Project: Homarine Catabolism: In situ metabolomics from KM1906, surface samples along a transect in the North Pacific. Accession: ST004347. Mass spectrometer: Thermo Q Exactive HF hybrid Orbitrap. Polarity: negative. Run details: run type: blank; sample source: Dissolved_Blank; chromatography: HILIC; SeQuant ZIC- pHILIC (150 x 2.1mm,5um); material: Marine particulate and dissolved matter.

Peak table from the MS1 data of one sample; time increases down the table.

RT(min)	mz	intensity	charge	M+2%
11.40	89.023	6.9e4	-	-
11.42	88.003	6.3e4	-	-
11.42	74.993	5.7e4	-	-
11.45	92.024	1.4e5	-	-
11.45	163.062	1.3e5	-	-
11.46	61.115	2.3e5	-	-
11.46	212.877	1.5e5	-	-
11.46	312.900	1.0e5	-	-
11.46	61.027	7.0e4	-	-
11.46	137.035	6.8e4	-	-
11.48	199.170	1.0e5	-	-
11.48	268.909	8.1e4	-	-
11.48	112.998	6.3e4	-	-
11.49	227.066	1.3e5	-	-
11.49	123.056	9.2e4	-	-
11.49	96.959	8.1e4	-	-
11.49	93.017	5.6e4	-	-
11.51	61.001	3.4e5	-	-
11.51	212.132	1.5e5	-	-
11.51	129.091	1.2e5	-	-
11.52	195.906	8.5e4	-	-
11.52	96.969	6.6e4	-	-
11.54	87.044	3.2e5	-	-
11.54	212.235	3.0e5	-	-
11.54	89.023	8.6e4	-	-
11.54	97.040	7.1e4	-	-
11.55	429.019	1.4e5	-	-
11.55	94.931	8.9e4	-	-
11.55	283.630	7.9e4	-	-
11.57	84.008	2.2e5	-	-
11.57	568.971	6.9e4	-	-
11.59	65.013	2.4e5	-	-
11.59	68.013	2.3e5	-	-
11.59	82.029	2.1e5	-	-
11.59	136.051	1.7e5	-	-
11.59	148.051	1.5e5	-	-
11.59	134.035	1.1e5	-	-
11.59	171.067	9.4e4	-	-
11.59	350.044	8.3e4	-	-
11.59	133.051	6.7e4	-	-
11.60	395.005	2.4e5	-	-
11.60	313.932	1.6e5	-	-
11.60	72.992	6.3e4	-	-
11.62	432.990	8.2e4	-	-
11.62	293.892	7.6e4	-	-
11.62	124.074	5.8e4	-	-
11.62	180.030	5.4e4	-	-
11.63	174.962	1.7e5	-	-
11.63	134.960	7.0e4	-	-
11.65	212.018	1.5e5	-	-
11.65	139.032	1.2e5	-	-
11.65	272.884	6.9e4	-	-
11.66	228.915	9.9e4	-	-
11.66	61.036	8.9e4	-	-
11.68	311.902	1.4e5	-	-
11.69	86.024	9.7e4	-	-
11.69	332.885	9.7e4	-	-
11.69	215.083	6.8e4	-	-
11.71	117.928	5.9e4	-	-
11.72	328.879	1.1e5	-	-
11.74	204.913	1.0e5	-	-
11.74	157.012	8.0e4	-	-
11.76	212.240	9.3e4	-	-
11.77	233.924	2.3e5	-	-
11.77	196.936	8.8e4	-	-
11.77	294.889	7.2e4	-	-
11.77	161.045	6.4e4	-	-
11.79	155.946	2.8e5	-	-
11.79	234.922	1.6e5	-	-
11.79	137.024	1.2e5	-	-
11.79	150.937	1.1e5	-	-
11.79	104.034	7.8e4	-	-
11.79	334.881	6.3e4	-	-
11.79	91.980	4.2e4	-	-
11.80	96.969	7.3e4	-	-
11.80	156.951	6.9e4	-	-
11.80	436.858	6.8e4	-	-
11.82	91.029	2.4e5	-	-
11.82	120.056	1.9e5	-	-
11.82	105.045	1.9e5	-	-
11.82	227.069	1.1e5	-	-
11.82	123.056	9.7e4	-	-
11.82	140.965	7.9e4	-	-
11.82	244.906	7.9e4	-	-
11.82	147.029	5.4e4	-	-
11.83	117.018	6.5e4	-	-
11.83	136.936	5.1e4	-	-
11.85	292.892	3.0e5	-	-
11.85	103.998	1.3e5	-	-
11.85	88.003	8.1e4	-	-
11.85	341.110	6.9e4	-	-
11.86	216.922	1.8e5	-	-
11.86	74.024	9.0e4	-	-
11.86	206.950	7.3e4	-	-
11.86	129.055	7.3e4	-	-
11.86	63.961	6.9e4	-	-
11.88	146.097	7.8e4	-	-
11.88	293.892	6.6e4	-	-
11.90	256.915	1.1e5	-	-
11.90	81.045	7.5e4	-	-
